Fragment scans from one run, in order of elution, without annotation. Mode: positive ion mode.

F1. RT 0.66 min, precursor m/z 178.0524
75.026 <100> 76.027 <8> 76.039 <7> 77.021 <6> 91.052 <5> 103.055 <6> 105.066 <7> 106.065 <4> 120.082 <5> 131.064 <5> 134.061 <5> 144.043 <11> 160.053 <5> 162.052 <15>

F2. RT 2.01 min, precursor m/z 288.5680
77.039 <8> 105.033 <100> 106.037 <6> 121.104 <3> 127.037 <5> 144.996 <5> 160.006 <5> 162.023 <4> 163.005 <7> 174.022 <91> 175.025 <8> 178.997 <4> 180.032 <4> 192.032 <73> 193.036 <7> 199.025 <3> 210.043 <40> 211.046 <6> 218.013 <16> 228.054 <10> 236.023 <17> 254.036 <8>

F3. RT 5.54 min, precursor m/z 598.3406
146.060 <4> 162.055 <100> 163.058 <10> 180.103 <3> 190.050 <40> 191.052 <5> 208.060 <55> 209.064 <7> 337.253 <2> 355.264 <4> 457.258 <5>

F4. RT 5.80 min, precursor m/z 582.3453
128.050 <5> 146.060 <100> 147.064 <10> 162.056 <7> 174.055 <50> 175.058 <7> 190.050 <2> 192.066 <52> 193.068 <7> 337.253 <3> 355.266 <5> 356.266 <2> 481.330 <3> 499.339 <2>

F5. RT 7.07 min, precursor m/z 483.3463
104.107 <4> 123.041 <14> 139.075 <2> 149.095 <3> 151.075 <3> 181.082 <6> 197.080 <3> 235.097 <3> 235.127 <2> 237.108 <4> 237.147 <3> 239.125 <2> 295.148 <4> 310.307 <3> 341.301 <14> 342.306 <3> 445.234 <2> 463.290 <3> 480.316 <4> 481.283 <7> 481.334 <10> 483.344 <100>

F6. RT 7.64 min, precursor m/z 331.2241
95.083 <5> 109.100 <6> 123.041 <7> 179.103 <5> 181.082 <7> 183.063 <9> 197.078 <8> 255.120 <21> 314.084 <9> 331.223 <100>

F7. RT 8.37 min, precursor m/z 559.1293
123.040 <21> 124.044 <6> 137.055 <6> 138.060 <5> 155.068 <6> 179.104 <4> 181.081 <15> 183.064 <6> 193.084 <7> 195.100 <11> 209.077 <6> 211.089 <5> 223.090 <5> 224.063 <9> 235.129 <7> 253.104 <7> 295.153 <5> 307.150 <4> 501.391 <5> 556.306 <5> 557.361 <28> 559.127 <100>

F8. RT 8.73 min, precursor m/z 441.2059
123.041 <100> 137.057 <31> 164.078 <25> 165.051 <24> 165.090 <19> 177.087 <25> 179.069 <40> 181.080 <56> 184.888 <16> 193.083 <30> 209.077 <52> 221.113 <21> 223.095 <33> 235.130 <22> 237.105 <45> 251.122 <30> 253.100 <22> 295.156 <19> 307.150 <15> 438.239 <20> 439.228 <22> 441.207 <15>

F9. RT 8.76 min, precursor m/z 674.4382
123.040 <6> 137.056 <3> 183.060 <4> 193.082 <3> 195.096 <6> 197.076 <7> 200.949 <16> 221.112 <4> 235.128 <3> 237.107 <4> 239.122 <4> 251.124 <4> 253.101 <6> 281.100 <3> 419.295 <3> 670.948 <7> 671.446 <10> 671.939 <3> 672.333 <3> 672.418 <6> 672.477 <4> 674.436 <100>

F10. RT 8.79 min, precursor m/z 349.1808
123.040 <6> 123.081 <6> 179.065 <8> 181.081 <6> 230.137 <5> 249.141 <5> 291.158 <9> 293.175 <7> 347.171 <5> 349.182 <100>

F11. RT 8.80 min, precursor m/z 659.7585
123.040 <8> 137.055 <9> 165.048 <4> 177.111 <4> 179.102 <3> 181.080 <6> 197.075 <5> 237.107 <6> 239.123 <4> 252.875 <4> 281.140 <3> 320.861 <5> 325.158 <4> 346.786 <3> 363.174 <3> 363.206 <3> 367.171 <4> 657.075 <6> 657.361 <4> 657.459 <9> 657.503 <6> 659.759 <100>

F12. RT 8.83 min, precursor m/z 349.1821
97.065 <5> 123.036 <4> 191.064 <6> 193.086 <8> 235.091 <6> 263.122 <7> 277.138 <8> 291.117 <5> 291.148 <6> 291.229 <5> 293.131 <8> 347.161 <6> 347.213 <8> 349.181 <100>

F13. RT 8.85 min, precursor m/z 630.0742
123.041 <17> 137.054 <6> 165.050 <6> 181.082 <6> 184.887 <6> 195.097 <10> 197.077 <5> 207.134 <5> 209.075 <5> 237.107 <9> 255.116 <8> 285.126 <5> 295.146 <5> 329.154 <8> 331.098 <19> 332.100 <6> 343.103 <6> 381.190 <5> 627.457 <21> 628.393 <8> 628.457 <9> 630.074 <100>

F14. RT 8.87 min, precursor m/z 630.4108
123.040 <13> 137.056 <16> 181.081 <9> 193.078 <6> 195.097 <6> 197.077 <5> 211.093 <6> 237.108 <7> 255.119 <9> 269.138 <7> 309.167 <5> 311.146 <6> 323.147 <7> 329.154 <7> 331.100 <13> 627.392 <6> 627.454 <22> 628.397 <8> 628.453 <9> 628.644 <14> 628.896 <12> 630.406 <100>

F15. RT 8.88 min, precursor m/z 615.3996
121.061 <7> 123.041 <11> 179.066 <6> 181.080 <8> 195.097 <12> 223.092 <6> 237.110 <12> 239.087 <5> 251.122 <5> 253.100 <6> 253.134 <6> 255.118 <6> 323.145 <6> 325.161 <5> 329.153 <7> 339.142 <5> 369.185 <8> 612.406 <14> 612.907 <5> 613.329 <14> 613.429 <10> 615.401 <100>

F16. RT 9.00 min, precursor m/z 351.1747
83.051 <4> 121.061 <7> 121.101 <4> 123.040 <8> 125.016 <4> 177.085 <4> 193.081 <6> 209.077 <7> 211.086 <5> 221.116 <6> 223.092 <6> 233.111 <5> 237.104 <5> 291.157 <6> 291.230 <5> 293.130 <6> 349.180 <100> 351.174 <12>

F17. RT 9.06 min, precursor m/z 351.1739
123.039 <14> 132.985 <6> 163.074 <8> 181.089 <9> 193.080 <5> 219.101 <8> 221.113 <7> 223.091 <12> 235.130 <7> 291.157 <7> 293.132 <14> 293.167 <5> 349.179 <100> 351.174 <18>

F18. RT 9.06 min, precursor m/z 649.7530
123.040 <10> 137.057 <9> 164.919 <6> 165.048 <4> 174.953 <4> 179.102 <4> 181.083 <8> 197.077 <5> 211.091 <5> 223.093 <5> 251.123 <4> 253.099 <4> 253.136 <5> 255.118 <6> 632.146 <4> 632.647 <4> 646.489 <4> 647.341 <4> 647.416 <8> 647.445 <10> 647.511 <5> 649.756 <100>

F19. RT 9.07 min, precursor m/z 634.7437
90.976 <3> 123.039 <8> 137.055 <4> 181.082 <6> 184.889 <3> 197.077 <6> 207.096 <3> 209.076 <3> 226.874 <4> 226.947 <6> 235.126 <3> 237.108 <4> 294.864 <3> 295.864 <3> 620.894 <4> 631.489 <4> 631.903 <17> 632.150 <14> 632.399 <12> 632.653 <4> 633.150 <7> 634.745 <100>

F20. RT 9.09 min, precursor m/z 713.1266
123.041 <6> 133.083 <4> 137.057 <4> 181.080 <4> 184.888 <3> 193.084 <4> 195.098 <3> 197.078 <3> 209.076 <2> 211.087 <3> 223.093 <2> 235.128 <2> 237.107 <2> 255.116 <2> 295.148 <2> 321.169 <2> 337.155 <2> 697.431 <2> 711.239 <3> 711.439 <3> 711.564 <2> 713.127 <100>

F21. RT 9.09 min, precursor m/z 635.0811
123.040 <16> 137.054 <8> 158.963 <9> 197.076 <9> 211.091 <6> 226.874 <9> 226.949 <17> 267.121 <6> 294.859 <10> 319.221 <9> 329.155 <7> 362.846 <7> 620.887 <9> 621.156 <6> 631.900 <16> 632.149 <30> 632.406 <14> 632.471 <9> 632.647 <13> 633.139 <18> 633.471 <8> 635.080 <100>

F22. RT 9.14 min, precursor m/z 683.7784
123.039 <6> 137.055 <6> 163.070 <3> 181.082 <6> 193.079 <3> 195.097 <3> 197.074 <2> 209.076 <3> 223.094 <3> 235.127 <3> 237.110 <2> 237.145 <2> 253.099 <2> 255.114 <3> 269.132 <2> 295.150 <2> 313.158 <2> 329.156 <2> 668.916 <2> 681.321 <3> 681.423 <3> 683.778 <100>

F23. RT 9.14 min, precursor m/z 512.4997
121.062 <5> 123.039 <8> 137.055 <10> 139.071 <6> 142.937 <28> 179.065 <6> 181.082 <8> 193.081 <5> 209.078 <8> 223.091 <5> 228.228 <7> 251.118 <6> 256.260 <88> 257.266 <17> 265.100 <5> 267.113 <6> 274.271 <9> 283.260 <97> 284.265 <12> 311.293 <5> 510.342 <6> 512.498 <100>

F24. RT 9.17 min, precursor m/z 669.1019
123.040 <9> 137.055 <4> 158.960 <3> 163.072 <3> 181.080 <4> 193.084 <5> 195.095 <5> 197.077 <5> 200.948 <3> 226.947 <6> 237.105 <5> 239.123 <3> 253.101 <4> 309.158 <3> 311.294 <4> 341.160 <3> 351.171 <3> 369.189 <3> 666.416 <5> 667.340 <3> 667.428 <3> 669.102 <100>

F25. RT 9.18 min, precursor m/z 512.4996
123.040 <10> 137.056 <5> 142.938 <16> 163.074 <5> 181.080 <5> 193.079 <4> 195.095 <6> 197.077 <6> 209.076 <11> 221.110 <7> 228.232 <9> 237.107 <10> 251.086 <4> 251.121 <5> 256.260 <100> 257.264 <26> 274.269 <6> 283.259 <95> 284.264 <20> 293.129 <4> 311.289 <4> 512.497 <76>

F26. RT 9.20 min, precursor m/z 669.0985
123.041 <10> 137.056 <3> 181.083 <6> 193.080 <6> 195.098 <5> 197.075 <4> 200.950 <3> 205.121 <2> 209.076 <3> 226.950 <3> 237.108 <4> 237.140 <2> 253.100 <3> 271.115 <2> 279.112 <2> 321.132 <3> 325.163 <4> 329.152 <2> 365.184 <3> 369.181 <3> 657.657 <3> 669.100 <100>

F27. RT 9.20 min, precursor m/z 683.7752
123.040 <16> 137.056 <9> 179.064 <10> 181.080 <10> 193.082 <5> 195.096 <5> 197.082 <4> 221.114 <5> 223.092 <4> 237.107 <6> 251.122 <9> 253.101 <5> 267.118 <5> 295.143 <5> 309.130 <4> 369.187 <8> 379.174 <4> 639.423 <4> 668.675 <4> 681.348 <4> 681.517 <5> 683.777 <100>

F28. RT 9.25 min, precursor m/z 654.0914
123.040 <12> 137.055 <3> 179.068 <4> 181.081 <7> 193.081 <5> 195.097 <4> 197.075 <7> 252.872 <5> 253.100 <3> 255.115 <4> 265.138 <3> 267.119 <3> 293.132 <4> 311.137 <3> 329.155 <3> 635.396 <3> 635.658 <9> 635.901 <6> 636.151 <5> 651.387 <3> 651.428 <3> 654.090 <100>

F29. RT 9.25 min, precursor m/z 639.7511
123.040 <7> 137.055 <4> 181.080 <3> 193.080 <4> 197.076 <4> 209.076 <4> 211.094 <2> 221.114 <2> 237.104 <3> 263.122 <2> 309.126 <2> 311.289 <5> 323.140 <3> 513.251 <2> 624.393 <3> 624.641 <6> 624.899 <4> 625.140 <3> 636.154 <4> 637.375 <3> 637.793 <3> 639.749 <100>

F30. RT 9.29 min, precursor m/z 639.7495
99.041 <4> 123.039 <15> 137.054 <7> 179.064 <5> 193.083 <4> 195.096 <4> 197.074 <6> 200.950 <8> 209.075 <4> 211.089 <5> 221.114 <6> 226.948 <4> 237.107 <5> 255.117 <7> 283.257 <6> 293.168 <4> 313.160 <6> 624.643 <4> 624.886 <5> 625.151 <4> 636.395 <4> 639.750 <100>

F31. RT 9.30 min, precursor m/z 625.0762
393.967 <3> 455.983 <3> 475.986 <2> 477.984 <5> 540.001 <13> 541.003 <3> 558.010 <4> 622.023 <100> 623.026 <18> 625.074 <10>

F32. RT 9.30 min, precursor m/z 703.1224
123.041 <3> 137.056 <3> 158.961 <2> 181.082 <3> 184.887 <2> 193.079 <2> 195.097 <3> 197.076 <4> 209.075 <4> 221.114 <2> 226.951 <10> 294.862 <2> 329.153 <3> 362.847 <3> 683.433 <2> 699.461 <2> 699.960 <2> 700.428 <3> 701.383 <3> 701.438 <2> 701.513 <4> 703.122 <100>

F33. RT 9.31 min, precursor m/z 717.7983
123.040 <8> 137.054 <4> 158.962 <3> 174.950 <2> 177.111 <3> 178.110 <2> 181.079 <3> 193.084 <3> 195.094 <3> 197.076 <3> 200.949 <4> 209.076 <4> 253.100 <3> 295.145 <2> 310.927 <4> 378.914 <3> 674.125 <3> 683.182 <2> 705.445 <2> 715.403 <2> 715.515 <3> 717.799 <100>

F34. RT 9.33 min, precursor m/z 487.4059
123.041 <8> 123.081 <2> 153.049 <3> 158.961 <3> 179.068 <2> 181.080 <7> 183.060 <3> 184.884 <2> 195.096 <4> 197.075 <6> 205.080 <2> 209.075 <5> 223.089 <2> 265.101 <2> 265.141 <2> 281.136 <3> 329.157 <2> 375.313 <2> 431.348 <3> 485.233 <2> 485.392 <17> 487.407 <100>

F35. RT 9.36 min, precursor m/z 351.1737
123.039 <11> 123.078 <3> 165.048 <3> 179.064 <5> 181.045 <2> 191.068 <3> 193.080 <7> 205.080 <3> 209.076 <4> 219.097 <3> 221.113 <5> 223.088 <3> 233.112 <3> 235.128 <8> 249.146 <3> 291.227 <3> 293.137 <4> 293.171 <3> 295.155 <4> 349.118 <3> 349.178 <100> 351.174 <16>

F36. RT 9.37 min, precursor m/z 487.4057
123.040 <14> 165.053 <3> 181.080 <10> 183.061 <3> 184.890 <3> 197.075 <5> 197.113 <3> 209.076 <10> 235.126 <4> 237.114 <2> 253.139 <2> 255.115 <3> 265.103 <2> 267.117 <2> 319.150 <2> 353.190 <5> 354.073 <3> 355.171 <2> 431.355 <2> 485.265 <7> 485.391 <18> 487.407 <100>

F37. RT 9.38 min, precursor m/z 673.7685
123.039 <6> 137.055 <4> 179.065 <3> 181.079 <4> 193.080 <3> 195.097 <5> 197.075 <3> 200.947 <9> 209.075 <2> 211.086 <2> 237.106 <2> 295.146 <3> 311.137 <2> 313.159 <2> 336.923 <3> 369.186 <2> 670.446 <2> 670.952 <3> 671.503 <4> 671.924 <6> 672.174 <7> 673.769 <100>

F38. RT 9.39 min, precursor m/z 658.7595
123.039 <8> 137.056 <4> 179.065 <4> 181.080 <8> 195.098 <2> 197.077 <4> 211.088 <3> 223.090 <3> 237.105 <5> 251.123 <3> 252.869 <4> 253.101 <3> 255.116 <8> 267.117 <4> 271.110 <4> 313.159 <3> 323.139 <3> 329.154 <2> 599.498 <2> 639.163 <4> 639.403 <4> 658.761 <100>

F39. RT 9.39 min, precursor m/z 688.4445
123.039 <12> 137.054 <4> 181.080 <3> 193.077 <3> 195.097 <4> 197.076 <5> 211.090 <4> 226.946 <4> 237.106 <4> 251.120 <4> 253.139 <3> 255.116 <5> 311.138 <4> 329.154 <3> 672.167 <5> 672.417 <5> 684.959 <3> 685.359 <6> 685.425 <11> 686.436 <4> 686.528 <3> 688.445 <100>

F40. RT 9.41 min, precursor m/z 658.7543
123.037 <4> 137.056 <3> 179.063 <2> 181.080 <3> 184.883 <2> 195.092 <2> 197.073 <4> 209.072 <2> 211.089 <3> 221.109 <2> 223.088 <4> 235.123 <3> 237.107 <2> 252.867 <3> 255.115 <3> 320.858 <3> 329.148 <4> 638.894 <3> 639.150 <8> 639.389 <3> 639.649 <5> 658.755 <100>

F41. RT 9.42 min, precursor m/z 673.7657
123.036 <6> 137.053 <6> 181.079 <4> 195.094 <5> 197.074 <3> 200.947 <13> 223.089 <4> 226.946 <3> 237.105 <4> 255.116 <3> 329.150 <5> 336.918 <4> 341.147 <4> 367.161 <3> 385.176 <3> 629.406 <3> 638.888 <3> 660.908 <3> 671.336 <5> 671.521 <3> 672.162 <3> 673.764 <100>

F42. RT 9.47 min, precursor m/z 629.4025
123.039 <9> 137.053 <3> 158.960 <2> 163.068 <2> 181.080 <2> 184.882 <2> 195.096 <3> 197.074 <5> 209.073 <4> 221.105 <2> 223.086 <2> 237.103 <4> 251.117 <3> 253.097 <3> 277.132 <2> 311.141 <2> 323.138 <2> 341.148 <2> 627.317 <3> 627.472 <4> 627.887 <18> 629.404 <100>

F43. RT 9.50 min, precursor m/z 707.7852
123.037 <3> 137.054 <3> 153.046 <2> 181.077 <2> 193.078 <2> 195.095 <1> 200.947 <5> 226.944 <2> 237.104 <2> 255.113 <3> 271.109 <3> 285.130 <1> 295.112 <1> 295.144 <2> 351.172 <2> 369.177 <1> 381.175 <1> 385.171 <2> 704.536 <1> 705.432 <1> 705.525 <2> 707.785 <100>

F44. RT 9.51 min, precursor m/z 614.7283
123.037 <8> 137.055 <4> 163.068 <3> 179.063 <3> 181.079 <9> 193.078 <3> 195.097 <4> 197.070 <3> 211.089 <2> 235.126 <2> 237.105 <4> 253.100 <3> 295.143 <5> 309.159 <4> 313.152 <3> 327.136 <3> 329.148 <3> 611.405 <8> 611.910 <6> 612.403 <6> 612.895 <3> 614.728 <100>

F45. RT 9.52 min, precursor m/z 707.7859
123.038 <4> 137.054 <2> 181.075 <2> 193.079 <3> 195.093 <2> 197.073 <3> 200.947 <5> 211.088 <2> 223.089 <2> 226.946 <2> 237.105 <2> 253.110 <2> 271.111 <1> 329.151 <1> 343.165 <1> 409.214 <1> 696.438 <2> 698.764 <1> 705.285 <2> 705.429 <2> 705.490 <2> 707.786 <100>

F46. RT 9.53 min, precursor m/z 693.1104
123.039 <2> 137.055 <2> 158.961 <1> 181.077 <2> 193.082 <2> 200.945 <1> 223.088 <2> 226.945 <4> 237.103 <2> 255.111 <2> 313.155 <2> 329.152 <2> 337.156 <1> 675.418 <4> 675.674 <4> 675.927 <2> 676.166 <3> 676.425 <1> 690.425 <1> 691.445 <3> 691.531 <2> 693.111 <100>

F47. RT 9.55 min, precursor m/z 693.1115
90.975 <1> 123.038 <3> 137.055 <1> 181.077 <2> 195.094 <1> 197.073 <3> 200.947 <1> 209.071 <3> 211.089 <2> 226.946 <3> 237.104 <2> 255.113 <1> 369.182 <2> 675.415 <3> 675.671 <3> 675.915 <3> 676.178 <2> 676.428 <1> 690.624 <3> 691.427 <3> 691.496 <2> 693.110 <100>

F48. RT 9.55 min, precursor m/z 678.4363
123.038 <5> 137.053 <2> 181.079 <4> 183.055 <2> 195.092 <2> 197.077 <2> 200.948 <15> 211.087 <2> 237.105 <2> 336.918 <2> 664.417 <2> 664.662 <3> 664.915 <2> 665.167 <2> 675.417 <9> 675.493 <2> 675.666 <10> 675.918 <9> 676.169 <7> 676.421 <5> 676.538 <2> 678.434 <100>

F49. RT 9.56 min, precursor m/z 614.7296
123.039 <23> 137.053 <11> 163.069 <10> 181.078 <15> 183.060 <7> 193.078 <10> 195.093 <11> 197.073 <17> 200.947 <7> 209.071 <9> 223.089 <10> 237.103 <16> 253.097 <9> 255.116 <10> 295.147 <8> 313.153 <9> 325.156 <8> 329.149 <7> 611.409 <20> 611.895 <11> 612.403 <14> 614.729 <100>

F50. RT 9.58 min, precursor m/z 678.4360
123.037 <3> 137.054 <2> 195.096 <2> 197.072 <2> 200.947 <12> 211.089 <1> 223.089 <2> 226.944 <3> 255.111 <2> 279.114 <2> 329.145 <2> 336.918 <3> 664.410 <3> 664.654 <2> 665.163 <1> 675.422 <4> 675.520 <3> 675.671 <4> 675.921 <6> 676.170 <4> 676.425 <2> 678.435 <100>

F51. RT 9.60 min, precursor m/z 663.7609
123.039 <6> 137.055 <3> 158.960 <2> 181.081 <2> 184.884 <2> 197.074 <3> 200.946 <3> 209.072 <2> 223.085 <2> 226.943 <2> 237.105 <2> 251.119 <2> 252.867 <3> 255.111 <2> 295.141 <1> 320.854 <2> 325.155 <1> 329.150 <3> 346.782 <1> 661.487 <3> 661.603 <1> 663.760 <100>

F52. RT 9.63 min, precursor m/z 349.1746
80.946 <2> 123.037 <4> 163.066 <3> 193.080 <4> 221.103 <2> 223.089 <3> 237.101 <3> 249.139 <2> 263.153 <2> 277.139 <2> 291.154 <3> 293.129 <7> 347.151 <4> 347.173 <4> 347.214 <2> 347.247 <5> 349.174 <100>

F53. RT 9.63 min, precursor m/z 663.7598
123.038 <4> 153.048 <1> 158.961 <2> 179.062 <2> 181.079 <2> 193.080 <2> 195.092 <1> 197.074 <4> 200.948 <2> 211.086 <1> 226.945 <2> 252.866 <2> 255.110 <1> 271.110 <1> 329.144 <1> 365.184 <2> 601.501 <2> 660.508 <1> 660.909 <2> 661.329 <1> 661.509 <2> 663.759 <100>

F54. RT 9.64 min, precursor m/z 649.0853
123.039 <3> 137.054 <2> 165.047 <2> 181.077 <2> 197.074 <2> 211.089 <2> 223.090 <2> 253.100 <2> 255.112 <1> 329.149 <2> 387.189 <1> 505.325 <2> 631.400 <2> 631.646 <3> 631.893 <3> 632.144 <2> 632.395 <2> 646.497 <2> 647.307 <1> 647.426 <2> 647.496 <2> 649.085 <100>

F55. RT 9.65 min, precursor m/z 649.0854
123.039 <2> 137.052 <3> 177.088 <1> 181.078 <3> 183.058 <1> 193.078 <2> 195.094 <2> 197.073 <2> 237.108 <2> 255.113 <3> 285.127 <1> 329.149 <3> 343.164 <1> 351.163 <1> 587.487 <1> 631.391 <2> 631.645 <5> 631.889 <4> 647.354 <1> 647.439 <2> 647.501 <2> 649.084 <100>

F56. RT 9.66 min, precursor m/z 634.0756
123.038 <6> 137.054 <3> 181.077 <2> 197.073 <2> 211.089 <2> 226.871 <2> 226.948 <3> 294.857 <3> 313.150 <2> 329.149 <3> 362.844 <2> 572.501 <2> 620.628 <2> 620.888 <3> 631.315 <2> 631.392 <11> 631.475 <2> 631.644 <19> 631.893 <15> 632.150 <6> 632.400 <4> 634.073 <100>

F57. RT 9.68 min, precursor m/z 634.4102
123.039 <3> 137.054 <2> 179.062 <2> 181.078 <3> 193.079 <2> 197.075 <2> 211.087 <2> 226.944 <4> 235.123 <2> 255.110 <2> 329.148 <2> 571.491 <2> 620.635 <3> 631.393 <8> 631.476 <3> 631.506 <3> 631.645 <12> 631.896 <11> 632.144 <5> 632.398 <3> 632.515 <2> 634.409 <100>

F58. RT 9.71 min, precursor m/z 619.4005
123.039 <4> 179.063 <2> 181.078 <4> 193.080 <2> 195.093 <2> 197.073 <4> 289.934 <2> 329.148 <4> 331.950 <4> 393.962 <5> 413.969 <3> 415.965 <4> 455.975 <6> 475.981 <7> 477.979 <11> 539.992 <28> 540.996 <3> 558.005 <9> 616.480 <2> 617.384 <2> 617.487 <3> 619.401 <100>

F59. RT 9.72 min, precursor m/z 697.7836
123.038 <4> 137.053 <2> 163.069 <1> 181.078 <3> 195.096 <2> 197.071 <1> 226.944 <4> 253.094 <1> 255.113 <2> 267.114 <2> 295.145 <1> 311.137 <1> 329.156 <1> 381.177 <1> 385.172 <2> 678.922 <2> 679.174 <5> 679.424 <4> 679.678 <3> 695.309 <2> 695.445 <2> 697.783 <100>

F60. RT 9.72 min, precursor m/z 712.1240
123.038 <5> 137.054 <2> 181.079 <2> 195.060 <1> 195.096 <2> 197.072 <2> 200.947 <4> 209.072 <2> 221.108 <2> 235.089 <1> 235.127 <1> 237.101 <2> 255.112 <2> 295.142 <2> 323.140 <1> 409.204 <1> 668.417 <1> 678.922 <2> 679.428 <2> 709.416 <2> 710.384 <2> 712.124 <100>

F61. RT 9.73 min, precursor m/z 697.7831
123.038 <3> 137.053 <2> 158.959 <1> 179.063 <1> 181.077 <2> 184.883 <1> 193.080 <1> 195.093 <2> 197.075 <1> 209.072 <3> 223.087 <1> 226.946 <4> 251.116 <1> 255.111 <1> 311.142 <1> 329.151 <2> 668.172 <1> 678.921 <3> 679.174 <4> 679.422 <2> 679.674 <2> 697.781 <100>

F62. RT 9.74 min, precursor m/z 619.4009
123.037 <3> 181.078 <3> 197.074 <3> 209.071 <3> 223.089 <2> 289.936 <3> 313.156 <2> 331.943 <2> 353.947 <2> 393.962 <6> 413.970 <2> 415.959 <4> 455.976 <7> 475.982 <7> 477.976 <15> 539.992 <34> 540.996 <2> 558.005 <13> 616.492 <3> 617.338 <2> 617.456 <4> 619.400 <100>

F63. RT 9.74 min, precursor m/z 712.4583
123.039 <4> 179.061 <1> 181.077 <1> 193.078 <2> 197.073 <1> 200.951 <2> 211.086 <1> 221.076 <1> 221.109 <1> 226.944 <1> 237.109 <2> 253.100 <2> 255.113 <3> 329.151 <2> 369.178 <2> 668.431 <3> 678.924 <2> 679.179 <2> 679.423 <1> 709.374 <1> 709.455 <1> 712.459 <100>

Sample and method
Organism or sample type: Mus musculus
Acquired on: maXis
Preparation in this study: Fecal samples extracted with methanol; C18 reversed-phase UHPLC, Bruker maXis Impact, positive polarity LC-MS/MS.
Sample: extract: methanol; method: C18 RP-UHPLC, positive mode, maXis Impact; material: feces
Dataset: SEED Mouse Fecal
